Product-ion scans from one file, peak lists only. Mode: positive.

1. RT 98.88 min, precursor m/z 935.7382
46.067 <6>, 201.163 <4>,
283.020 <4>, 283.205 <5>,
285.220 <9>, 337.273 <8>,
575.505 <8>, 599.501 <27>,
601.518 <23>, 618.510 <4>,
619.471 <11>, 621.484 <17>,
901.725 <33>, 935.727 <100>

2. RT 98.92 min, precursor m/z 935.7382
46.066 <6>, 201.164 <5>,
283.017 <4>, 283.205 <6>,
285.216 <7>, 337.269 <5>,
339.291 <6>, 575.505 <9>,
599.502 <25>, 601.518 <31>,
619.468 <6>, 621.484 <19>,
901.727 <44>, 935.726 <100>

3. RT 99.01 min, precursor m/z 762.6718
55.055 <4>, 74.095 <3>,
91.050 <3>, 100.112 <100>,
101.115 <4>, 110.102 <3>,
138.097 <3>, 184.070 <21>,
317.215 <3>, 369.348 <7>,
465.374 <3>, 466.396 <3>,
467.395 <3>, 495.425 <3>

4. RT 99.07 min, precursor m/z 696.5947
60.081 <2>, 127.148 <3>,
147.115 <6>, 161.131 <4>,
203.175 <5>, 219.116 <2>,
219.210 <2>, 233.226 <5>,
243.210 <6>, 245.221 <2>,
293.209 <17>, 369.350 <100>,
370.354 <15>, 661.607 <3>

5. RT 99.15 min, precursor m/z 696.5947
81.070 <6>, 135.118 <9>,
137.130 <6>, 165.090 <5>,
175.148 <4>, 189.159 <10>,
229.197 <5>, 259.242 <6>,
293.208 <12>, 369.350 <100>,
370.355 <15>, 371.356 <6>,
397.369 <8>, 661.615 <6>

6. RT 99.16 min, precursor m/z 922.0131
74.095 <1>, 100.111 <1>,
121.102 <1>, 167.938 <2>,
184.072 <1>, 212.908 <1>,
264.239 <1>, 307.223 <1>,
321.232 <1>, 641.461 <1>,
643.560 <1>, 854.670 <1>,
862.632 <1>, 922.011 <100>

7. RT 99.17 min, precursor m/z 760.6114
60.081 <6>, 74.097 <5>,
121.099 <4>, 184.072 <100>,
185.073 <8>, 201.146 <6>,
243.204 <5>, 461.361 <5>,
463.377 <13>, 465.393 <15>,
487.376 <12>, 491.410 <5>,
573.485 <16>, 599.495 <5>

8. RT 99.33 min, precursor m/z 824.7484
153.128 <5>, 184.070 <5>,
236.237 <6>, 256.265 <5>,
264.267 <74>, 280.260 <4>,
497.374 <3>, 502.497 <46>,
503.508 <9>, 504.504 <3>,
521.514 <6>, 583.177 <5>,
806.736 <100>, 807.742 <15>

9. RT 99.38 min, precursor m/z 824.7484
100.073 <4>, 161.017 <5>,
184.073 <12>, 236.235 <16>,
264.267 <89>, 409.334 <7>,
502.493 <53>, 520.508 <15>,
521.512 <5>, 558.247 <4>,
703.452 <7>, 806.564 <7>,
806.735 <100>, 807.745 <18>

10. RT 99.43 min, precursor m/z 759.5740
46.065 <3>, 184.072 <100>,
185.077 <10>, 263.230 <3>,
315.095 <2>, 461.365 <4>,
489.384 <2>, 601.516 <5>,
759.574 <34>

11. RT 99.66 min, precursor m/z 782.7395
56.049 <2>, 79.026 <2>,
86.096 <5>, 111.117 <2>,
184.073 <100>, 185.069 <4>,
262.252 <3>, 264.267 <61>,
265.269 <5>, 502.495 <31>,
503.500 <3>, 536.442 <2>,
715.581 <4>, 782.734 <67>

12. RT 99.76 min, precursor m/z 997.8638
100.112 <100>, 101.116 <15>,
102.127 <2>, 369.349 <2>,
880.750 <4>, 951.661 <2>,
997.855 <15>

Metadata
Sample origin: Homo sapiens
Mass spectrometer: 6545 Q-TOF LC/MS
Project: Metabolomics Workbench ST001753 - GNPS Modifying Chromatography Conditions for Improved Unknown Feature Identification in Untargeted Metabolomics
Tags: GNPS
